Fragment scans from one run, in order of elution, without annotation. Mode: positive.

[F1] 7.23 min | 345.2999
strong (>30%): 95.0860 81.0704 109.1015 97.1016 83.0861 327.2891
medium (5-30%): 123.1170 85.1017 111.1170 137.1324 271.2631 151.1483
weak (<5%): 165.1640

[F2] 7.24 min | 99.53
strong (>30%): 88.0047 97.0100
medium (5-30%): 81.0704 83.0860

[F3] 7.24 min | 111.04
strong (>30%): 88.0047 97.0099

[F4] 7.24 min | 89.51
strong (>30%): 87.0045

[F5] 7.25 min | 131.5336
strong (>30%): 88.0048
medium (5-30%): 97.0100 115.9643 121.9663 86.0969 90.9036
weak (<5%): 113.9641 116.9723

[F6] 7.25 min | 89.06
strong (>30%): 87.0045

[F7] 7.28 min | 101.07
strong (>30%): 101.0714 83.0497 89.0024
medium (5-30%): 90.0013 98.0076 84.0898

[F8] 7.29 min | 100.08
strong (>30%): 100.0760
medium (5-30%): 83.0860 89.0024 88.0047
weak (<5%): 98.0076 97.0101

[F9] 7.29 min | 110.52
strong (>30%): 88.0047 87.0046
medium (5-30%): 97.0099
weak (<5%): 96.0096

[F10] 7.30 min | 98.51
strong (>30%): 87.0046
medium (5-30%): 81.0704 90.9484

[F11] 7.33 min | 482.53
strong (>30%): 482.5292
medium (5-30%): 464.5178 254.2838 258.2798
weak (<5%): 85.1020 286.3129 226.2527 132.8584 217.0409 94.9440

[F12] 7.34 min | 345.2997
strong (>30%): 95.0860 81.0704 109.1015 97.1016 83.0861 327.2892 123.1169
medium (5-30%): 85.1017 111.1170 137.1325 151.1485 271.2632

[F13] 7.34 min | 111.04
strong (>30%): 88.0048
medium (5-30%): 97.0099

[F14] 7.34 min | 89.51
strong (>30%): 87.0046

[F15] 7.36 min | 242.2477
strong (>30%): 242.2476
medium (5-30%): 84.0814 83.0861 97.1015 95.0860 224.2372
weak (<5%): 81.0704 98.0969 85.1019 121.9089 134.8535 81.8722

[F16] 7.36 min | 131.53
strong (>30%): 88.0048
medium (5-30%): 97.0100 115.9643 121.9663 86.0969
weak (<5%): 116.9721

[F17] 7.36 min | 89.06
strong (>30%): 87.0046
medium (5-30%): 86.5061

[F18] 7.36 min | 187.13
strong (>30%): 88.0221 187.1264
medium (5-30%): 116.9519 83.0862 119.9754 117.9598 118.9678 134.9620
weak (<5%): 163.9653

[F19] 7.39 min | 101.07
strong (>30%): 101.0713 83.0497 89.0023
medium (5-30%): 98.0076 84.0893 90.0012
weak (<5%): 99.0063

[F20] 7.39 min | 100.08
strong (>30%): 100.0761
medium (5-30%): 83.0861 89.0024 88.0048 98.0076
weak (<5%): 97.0100

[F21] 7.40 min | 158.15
strong (>30%): 158.1539
medium (5-30%): 102.0917

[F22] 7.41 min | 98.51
strong (>30%): 87.0045
medium (5-30%): 81.0704 90.9481

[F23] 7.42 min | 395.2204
strong (>30%): 173.0108 189.0056 331.1784 158.9946 174.9899 177.0055 313.1680 187.0263 185.0107 203.0208
medium (5-30%): 199.0266 209.0833 195.0681 349.1888

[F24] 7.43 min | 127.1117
strong (>30%): 109.1015 81.0705
medium (5-30%): 109.0652 116.9721 85.0652 127.1125
weak (<5%): 109.0286

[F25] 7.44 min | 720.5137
strong (>30%): 579.4984 95.0859
medium (5-30%): 83.0861 109.1016 81.0703 97.1015 325.2742 135.1166 339.2895 121.1014 123.1169 111.1171 137.1326 163.1484

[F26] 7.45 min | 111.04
strong (>30%): 88.0047
medium (5-30%): 97.0099

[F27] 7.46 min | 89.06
strong (>30%): 87.0045
medium (5-30%): 86.5059

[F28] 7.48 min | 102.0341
strong (>30%): 88.0236 90.0013
medium (5-30%): 84.0529 91.0012

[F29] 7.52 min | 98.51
strong (>30%): 87.0045
medium (5-30%): 81.0704 90.9480

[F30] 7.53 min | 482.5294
strong (>30%): 482.5292
medium (5-30%): 464.5184 254.2838 258.2787
weak (<5%): 85.1017 226.2530 282.3146 197.2348 253.9243 83.0859 242.2745

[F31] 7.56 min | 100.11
strong (>30%): 83.0861 89.0024 88.0048 100.1126 98.0077
medium (5-30%): 97.0101

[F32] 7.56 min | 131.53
strong (>30%): 88.0047 97.0100
medium (5-30%): 115.9643 121.9662 86.0970
weak (<5%): 116.9724

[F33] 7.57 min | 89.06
strong (>30%): 87.0046

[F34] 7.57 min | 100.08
strong (>30%): 100.0761
medium (5-30%): 83.0861 89.0025 88.0047
weak (<5%): 98.0077 97.0099

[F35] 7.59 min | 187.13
strong (>30%): 88.0221 187.1263 116.9518
medium (5-30%): 117.9598 119.9755 83.0860 118.9676 134.9622 163.9653

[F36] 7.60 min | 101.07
strong (>30%): 101.0714 83.0497 89.0025
medium (5-30%): 98.0079 90.0012 84.0896
weak (<5%): 99.0062

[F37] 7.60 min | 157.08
strong (>30%): 115.9644 157.0837
medium (5-30%): 133.9745 139.1115 111.0807

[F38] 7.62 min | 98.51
strong (>30%): 87.0046
medium (5-30%): 81.0704 90.9481

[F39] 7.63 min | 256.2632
strong (>30%): 256.2634
medium (5-30%): 84.0813 83.0861 97.1017 238.2526
weak (<5%): 81.0704 98.0967 95.0860 85.1016 111.1172 109.1016

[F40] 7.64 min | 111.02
strong (>30%): 88.0048 97.0099

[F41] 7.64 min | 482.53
strong (>30%): 482.5293
medium (5-30%): 464.5179 254.2840 258.2795
weak (<5%): 282.3150 85.1016 226.2526 240.2671

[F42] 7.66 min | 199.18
strong (>30%): 199.1806 100.0761 111.1171
medium (5-30%): 83.0861
weak (<5%): 114.8450

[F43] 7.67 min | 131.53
strong (>30%): 88.0048 97.0099
medium (5-30%): 115.9643 121.9663 86.0968 116.9725

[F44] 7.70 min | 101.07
strong (>30%): 101.0713 83.0497 89.0024
medium (5-30%): 98.0076 84.0894 90.0011

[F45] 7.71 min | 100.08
strong (>30%): 100.0760
medium (5-30%): 83.0860 89.0024 88.0047
weak (<5%): 98.0077 97.0099

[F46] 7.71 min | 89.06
strong (>30%): 87.0045

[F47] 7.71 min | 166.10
strong (>30%): 124.0870 166.0973
medium (5-30%): 115.9643 125.0709 142.9670 138.0805
weak (<5%): 84.0448

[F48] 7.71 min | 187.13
strong (>30%): 88.0220 187.1264 116.9518
medium (5-30%): 118.9677 117.9596 83.0859 119.9752 134.9621
weak (<5%): 100.9575 163.9643

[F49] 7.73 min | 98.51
strong (>30%): 87.0045
medium (5-30%): 81.0704 90.9481

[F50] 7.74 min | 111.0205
strong (>30%): 88.0048 97.0099

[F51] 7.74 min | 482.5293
strong (>30%): 482.5291
medium (5-30%): 464.5184 254.2840
weak (<5%): 258.2788 226.2532 282.3140 240.2684 85.1017

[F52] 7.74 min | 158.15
strong (>30%): 158.1539
medium (5-30%): 102.0917

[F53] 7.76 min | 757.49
strong (>30%): 739.4750 415.2452 757.4851 515.3341
medium (5-30%): 265.1407 497.3211 365.2299 491.2968

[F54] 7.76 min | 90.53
strong (>30%): 88.0048
medium (5-30%): 84.9462

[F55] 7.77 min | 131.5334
strong (>30%): 88.0047 97.0099
medium (5-30%): 115.9642 121.9662 86.0969 116.9725

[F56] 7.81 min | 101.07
strong (>30%): 101.0713 83.0497
medium (5-30%): 89.0025 90.0013 98.0077 84.0893

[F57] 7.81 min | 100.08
strong (>30%): 100.0761
medium (5-30%): 83.0860 89.0025 88.0047
weak (<5%): 98.0075 97.0100

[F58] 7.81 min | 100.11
strong (>30%): 83.0860 89.0024 100.1124 88.0047
medium (5-30%): 98.0076

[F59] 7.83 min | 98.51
strong (>30%): 87.0045
medium (5-30%): 81.0703 90.9484

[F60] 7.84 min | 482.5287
strong (>30%): 482.5290
medium (5-30%): 464.5182 254.2836 258.2788
weak (<5%): 226.2526 85.1015 282.3151 240.2703 286.3117

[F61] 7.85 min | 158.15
strong (>30%): 158.1538
medium (5-30%): 102.0917
weak (<5%): 116.0463

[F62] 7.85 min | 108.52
strong (>30%): 86.0068 81.0705 85.0074

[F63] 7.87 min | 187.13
strong (>30%): 88.0221 187.1264
medium (5-30%): 116.9521 117.9597 83.0860 119.9754 118.9675 142.0690 134.9620
weak (<5%): 145.9539

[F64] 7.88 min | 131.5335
strong (>30%): 88.0047
medium (5-30%): 97.0099 115.9642 121.9663 86.0970

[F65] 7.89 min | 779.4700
strong (>30%): 287.1226 537.3148 387.2112 415.2443
medium (5-30%): 761.5026 743.4924 779.4791 515.3306

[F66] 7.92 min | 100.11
strong (>30%): 83.0860 89.0023 100.1124
medium (5-30%): 88.0048 98.0075 97.0099

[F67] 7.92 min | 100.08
strong (>30%): 100.0761
medium (5-30%): 83.0860 89.0024 88.0047
weak (<5%): 98.0075 97.0100

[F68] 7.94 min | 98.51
strong (>30%): 87.0045
medium (5-30%): 81.0704 90.9482

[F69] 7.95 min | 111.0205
strong (>30%): 88.0047 97.0099

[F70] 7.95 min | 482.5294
strong (>30%): 482.5292
medium (5-30%): 464.5181 254.2838
weak (<5%): 258.2792 85.1017 282.3142 226.2528 230.2478 286.3105

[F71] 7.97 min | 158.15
strong (>30%): 158.1539
medium (5-30%): 102.0917
weak (<5%): 101.0071 98.9157 150.0628

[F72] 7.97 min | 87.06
strong (>30%): 87.0557 87.0446
medium (5-30%): 87.0921

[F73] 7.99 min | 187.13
strong (>30%): 88.0220 187.1264
medium (5-30%): 116.9520 83.0861 117.9595 118.9674 163.9648 119.9755 134.9622

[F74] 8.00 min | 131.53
strong (>30%): 88.0048 97.0099 121.9663
medium (5-30%): 115.9643 86.0972

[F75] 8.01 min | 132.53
strong (>30%): 89.0025 86.0969 117.9596 98.0076
medium (5-30%): 88.0222 121.9663 118.9678
weak (<5%): 105.0704

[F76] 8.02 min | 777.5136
strong (>30%): 741.4910 759.5013 184.0732 517.3500
medium (5-30%): 435.2716 499.3388 777.5112 417.2613 535.3595 265.1414

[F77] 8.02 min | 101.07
strong (>30%): 101.0714
medium (5-30%): 83.0497 89.0023 98.0076 90.0014 84.0894

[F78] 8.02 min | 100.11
strong (>30%): 83.0861 100.1125 89.0025
medium (5-30%): 88.0048 98.0075 97.0101

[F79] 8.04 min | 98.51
strong (>30%): 87.0045 81.0704
medium (5-30%): 90.9482

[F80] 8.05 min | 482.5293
strong (>30%): 482.5292
medium (5-30%): 464.5193 254.2839
weak (<5%): 258.2795 282.3147 226.2533 85.1015 230.2478 286.3087

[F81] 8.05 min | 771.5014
strong (>30%): 753.4906 771.5021 415.2453 429.2610
medium (5-30%): 515.3352 529.3506 497.3249 511.3394 265.1406 279.1564 379.2457
weak (<5%): 365.2307

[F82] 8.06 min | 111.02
strong (>30%): 88.0048
medium (5-30%): 97.0100

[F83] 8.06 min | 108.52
strong (>30%): 81.0706 85.0075 86.0070 80.0502 97.0995 101.0359

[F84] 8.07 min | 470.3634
strong (>30%): 107.0494 163.1116 247.1695
medium (5-30%): 285.1479 229.0860 219.1745 191.1065
weak (<5%): 440.8493

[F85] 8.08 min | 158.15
strong (>30%): 158.1538
medium (5-30%): 102.0917
weak (<5%): 88.1128

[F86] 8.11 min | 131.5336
strong (>30%): 88.0048 121.9663 97.0100
medium (5-30%): 115.9643 86.0969

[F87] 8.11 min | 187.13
strong (>30%): 88.0220 187.1260 116.9521
medium (5-30%): 118.9675 117.9601 83.0861 119.9753 134.9623 163.9646
weak (<5%): 141.9831

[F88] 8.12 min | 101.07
strong (>30%): 101.0713
medium (5-30%): 89.0024 83.0496 84.0895 90.0011
weak (<5%): 98.0075

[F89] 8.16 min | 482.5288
strong (>30%): 482.5291
medium (5-30%): 464.5187 254.2839 258.2791
weak (<5%): 282.3155 226.2527 85.1017 230.2475 286.3109 240.2681

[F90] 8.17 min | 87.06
strong (>30%): 87.0557 87.0922
medium (5-30%): 87.0446

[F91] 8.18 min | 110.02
strong (>30%): 87.0046

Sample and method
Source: Streptomyces albus
Mass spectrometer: Q Exactive
Preparation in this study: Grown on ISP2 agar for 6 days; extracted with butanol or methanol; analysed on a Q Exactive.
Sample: extract: methanol; strain: ATCC 21838; medium: ISP2 agar; time: 6 days
Data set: Streptomyces albus ATCC 21838
Repository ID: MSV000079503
